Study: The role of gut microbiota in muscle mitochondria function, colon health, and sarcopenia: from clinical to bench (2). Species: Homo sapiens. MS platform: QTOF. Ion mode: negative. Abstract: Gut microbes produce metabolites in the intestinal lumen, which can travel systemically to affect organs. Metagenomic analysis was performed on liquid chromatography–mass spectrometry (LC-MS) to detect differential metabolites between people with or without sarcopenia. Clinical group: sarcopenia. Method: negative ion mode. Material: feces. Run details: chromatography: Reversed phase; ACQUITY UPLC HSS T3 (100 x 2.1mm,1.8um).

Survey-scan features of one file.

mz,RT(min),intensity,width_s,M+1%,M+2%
345.134,4.61,6.8e3,3,15,-
135.046,4.61,3.2e3,3,13,-
293.079,4.61,2.4e3,3,-,-
245.139,4.63,2.3e3,4,-,-
428.191,4.64,4.5e3,3,27,-
365.196,4.64,3.2e3,3,21,-
619.276,4.66,1.1e4,3,30,5
573.271,4.67,4.7e3,3,31,29
297.097,4.69,3.4e3,3,16,-
392.134,4.69,2.0e3,3,30,-
591.318,4.70,1.1e4,5,29,-
629.309,4.71,5.4e3,6,34,36
654.312,4.71,2.1e3,4,38,-
593.335,4.72,4.0e5,6,35,4
656.330,4.72,1.0e5,4,26,4
691.300,4.72,8.9e3,6,28,9
283.118,4.72,6.6e3,4,16,-
549.343,4.72,3.0e3,5,38,-
243.124,4.73,2.2e4,3,10,-
572.176,4.73,1.5e4,3,22,4
509.180,4.73,8.6e3,3,23,-
570.160,4.74,4.3e3,4,25,-
507.165,4.74,4.0e3,4,31,-
545.156,4.74,2.0e3,3,21,29
317.150,4.75,2.6e3,3,27,-
378.118,4.76,2.0e3,3,24,-
469.210,4.77,1.2e4,7,-,-
686.338,4.77,2.5e3,6,41,-
315.123,4.77,2.0e3,3,28,-
623.344,4.78,1.2e4,4,37,6
382.162,4.80,1.6e4,2,14,-
61.989,4.80,8.5e3,10,-,-
913.505,4.80,3.1e3,3,51,-
470.213,4.80,2.3e3,7,-,-
319.166,4.81,5.4e4,3,12,-
259.181,4.81,5.1e3,3,21,-
384.176,4.81,3.8e3,3,19,-
509.181,4.83,4.1e4,3,20,4
572.176,4.83,2.3e4,3,20,4
689.258,4.83,6.1e3,3,33,-
